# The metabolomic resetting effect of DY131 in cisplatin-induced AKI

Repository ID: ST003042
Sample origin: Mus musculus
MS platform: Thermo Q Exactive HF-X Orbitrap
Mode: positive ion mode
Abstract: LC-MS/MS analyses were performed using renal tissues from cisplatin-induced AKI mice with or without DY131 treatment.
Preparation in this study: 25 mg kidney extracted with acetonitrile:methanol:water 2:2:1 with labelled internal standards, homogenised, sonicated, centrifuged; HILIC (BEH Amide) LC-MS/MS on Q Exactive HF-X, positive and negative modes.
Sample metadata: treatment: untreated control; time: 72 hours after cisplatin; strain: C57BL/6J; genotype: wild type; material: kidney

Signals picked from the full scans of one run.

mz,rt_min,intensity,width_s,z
753.1,5.29,4.4e5,4,-
246.0,5.29,4.0e5,7,-
1018.1,5.29,4.0e5,5,-
813.6,5.29,3.9e5,4,-
187.0,5.30,5.8e5,7,-
113.0,5.30,5.4e5,4,-
160.1,5.32,7.6e5,5,-
104.1,5.33,2.9e7,4,1
226.1,5.33,6.8e5,5,-
262.2,5.33,6.6e5,3,-
395.0,5.35,5.5e5,8,1
212.1,5.36,4.5e5,5,-
148.1,5.38,9.3e5,5,-
118.1,5.39,1.4e7,6,1
203.1,5.39,2.3e6,5,-
229.2,5.39,1.4e6,5,1
244.1,5.39,6.1e5,5,1
219.0,5.39,3.8e5,6,-
271.2,5.41,6.7e5,6,1
141.1,5.42,1.2e6,7,-
166.1,5.42,5.4e5,5,-
182.1,5.44,5.8e6,6,1
204.1,5.46,7.8e7,5,1
85.0,5.46,1.3e6,5,-
241.2,5.46,4.0e5,5,-
144.1,5.46,3.9e5,6,-
262.2,5.47,5.1e6,5,1
184.1,5.50,5.0e5,6,-
130.1,5.52,2.8e6,4,-
132.1,5.52,2.5e6,4,-
116.1,5.53,3.4e7,4,1
362.1,5.55,4.2e5,4,-
192.0,5.56,2.1e6,4,-
84.9,5.58,1.8e6,6,-
86.9,5.58,7.3e5,7,-
332.9,5.61,4.1e7,4,1
136.9,5.62,9.2e7,5,1
234.9,5.62,5.1e7,5,1
528.8,5.62,8.5e6,5,1
430.9,5.62,8.2e6,5,1
626.8,5.62,7.8e6,5,1
628.8,5.62,4.2e6,5,1
530.8,5.62,3.7e6,5,1
432.9,5.62,2.9e6,5,-
290.9,5.62,2.2e6,6,-
724.8,5.62,2.0e6,5,1
372.8,5.62,1.7e6,6,-
726.8,5.62,1.3e6,5,-
666.8,5.62,1.3e6,5,1
822.8,5.62,1.3e6,5,1
336.9,5.62,1.2e6,5,-
824.8,5.62,1.1e6,4,-
764.7,5.62,1.0e6,5,-
920.8,5.62,8.4e5,4,1
668.8,5.62,7.2e5,5,-
862.7,5.62,7.1e5,5,1
238.9,5.62,6.7e5,5,-
922.8,5.62,6.3e5,4,1
864.7,5.62,6.1e5,5,-
766.7,5.62,5.8e5,5,-
292.9,5.62,5.8e5,6,-
486.8,5.62,5.1e5,5,-
80.0,5.62,5.1e5,5,-
140.9,5.62,5.1e5,5,-
1018.7,5.62,4.7e5,4,-
962.7,5.62,4.4e5,5,1
960.7,5.62,4.4e5,5,1
434.9,5.62,4.0e5,5,-
570.8,5.62,3.8e5,6,-
472.8,5.62,3.7e5,6,-
176.9,5.64,2.1e7,8,-
94.9,5.64,7.7e6,9,-
178.9,5.64,4.1e6,8,-
470.8,5.64,8.6e5,6,-
568.8,5.64,6.0e5,6,-
374.8,5.64,5.0e5,6,-
192.9,5.64,4.2e5,6,-
104.1,5.65,9.1e6,8,-
96.9,5.65,9.2e5,9,-
201.9,5.65,7.7e5,5,-
126.0,5.65,7.7e5,5,-
156.0,5.65,4.9e5,5,-
102.1,5.68,9.8e5,12,-
248.1,5.72,2.0e6,4,1
127.0,5.73,3.9e5,5,-
120.1,5.75,5.7e6,11,1
271.1,5.75,7.7e5,4,1
130.1,5.76,7.2e5,27,-
204.1,5.76,4.9e5,7,-
205.1,5.81,6.3e5,5,-
76.1,5.83,1.3e6,3,1
230.1,5.83,6.7e5,5,1
76.1,5.86,2.8e6,4,1
151.1,5.86,2.6e6,4,1
85.1,5.87,3.4e6,5,-
160.2,5.87,1.3e6,4,-
104.1,5.89,5.0e6,19,1
283.1,5.89,1.3e6,5,1
181.0,5.89,1.2e6,30,-
245.1,5.90,3.0e6,5,1
184.1,5.90,7.7e5,5,-
201.1,5.90,4.2e5,5,1
148.0,5.92,9.5e5,13,1
118.1,5.92,9.0e5,22,-
187.1,5.92,8.2e5,5,1
176.1,5.92,3.7e5,4,-
143.1,5.94,4.6e6,4,1
126.1,5.95,5.8e6,7,1
109.1,5.95,1.6e6,7,-
132.1,5.95,6.3e5,6,1
129.1,6.02,7.1e6,4,-
83.1,6.02,3.9e5,7,-
96.0,6.03,5.0e5,26,-
110.0,6.06,6.0e6,4,1
198.1,6.06,6.0e5,6,-
360.2,6.08,4.0e5,4,-
174.1,6.10,4.4e5,13,-
247.1,6.13,6.6e5,4,-
265.1,6.14,4.8e6,6,-
122.1,6.14,2.9e6,5,-
144.0,6.14,1.1e6,6,-
132.1,6.16,1.7e8,4,1
114.1,6.16,1.1e6,6,-
154.1,6.17,3.8e7,4,-
176.0,6.17,1.8e7,4,1
136.0,6.17,1.4e7,4,1
216.0,6.17,1.1e6,4,-
329.1,6.17,1.0e6,3,-
170.0,6.17,7.6e5,7,-
217.1,6.17,4.9e5,4,-
282.0,6.17,4.5e5,3,-
146.0,6.19,1.1e7,5,1
258.0,6.19,2.1e6,3,-
298.0,6.19,8.5e5,4,-
105.0,6.20,4.9e7,5,1
269.0,6.20,3.9e7,5,1
187.0,6.20,3.8e7,5,1
129.0,6.20,2.8e7,5,-
351.0,6.20,7.6e6,5,-
293.0,6.20,6.4e6,5,-
227.0,6.20,6.0e6,5,1
433.0,6.20,5.1e6,4,-
515.0,6.20,2.7e6,4,1
375.0,6.20,2.7e6,4,-
250.9,6.20,2.1e6,5,-
457.0,6.20,1.6e6,4,-
266.1,6.20,1.5e6,5,-
333.0,6.20,1.2e6,4,-
316.9,6.20,1.1e6,5,-
200.1,6.20,1.0e6,3,-
398.9,6.20,8.9e5,4,-
480.9,6.20,7.3e5,4,-
562.9,6.20,6.2e5,4,-
415.0,6.20,5.9e5,4,-
497.0,6.20,5.1e5,4,-
211.0,6.20,4.3e5,5,-
285.0,6.20,4.2e5,6,-
184.1,6.22,2.2e7,4,1
234.9,6.22,8.1e5,6,-
168.9,6.22,6.8e5,6,-
356.9,6.22,3.7e5,5,-
274.9,6.23,9.0e5,5,-
102.1,6.23,7.1e5,6,-
161.5,6.23,4.1e5,4,-
340.9,6.23,4.0e5,4,-
162.7,6.23,3.8e5,5,-
162.1,6.25,1.6e8,6,1
140.0,6.25,1.3e6,5,-
103.0,6.25,4.0e5,5,-
118.1,6.26,2.5e7,5,1
204.1,6.28,5.4e5,4,-
146.1,6.33,1.5e7,4,1
144.1,6.33,9.9e5,5,-
407.2,6.34,1.0e6,4,1
175.1,6.34,5.5e5,6,-
129.1,6.37,5.2e6,4,-
83.1,6.37,4.5e5,5,-
117.1,6.40,2.3e7,4,-
99.1,6.40,3.1e6,4,-
176.1,6.40,4.3e5,6,-
174.1,6.40,4.0e5,24,-
244.1,6.42,3.9e5,5,-
123.1,6.45,5.7e6,9,-
90.1,6.45,4.3e6,4,1
255.1,6.45,3.0e6,9,1
263.1,6.47,5.3e5,5,-
280.1,6.47,4.4e5,4,1
216.1,6.47,3.8e5,4,-
148.0,6.48,3.1e6,8,-
241.1,6.48,9.7e5,5,1
229.2,6.48,9.5e5,4,1
96.0,6.48,4.4e5,29,-
136.1,6.50,3.2e6,28,1
393.2,6.50,8.0e5,4,1
160.1,6.50,6.2e5,4,-
111.1,6.50,5.3e5,17,-
217.1,6.51,1.0e6,4,1
166.1,6.51,9.1e5,6,1
104.1,6.55,1.4e7,4,1
86.1,6.55,3.3e6,4,-
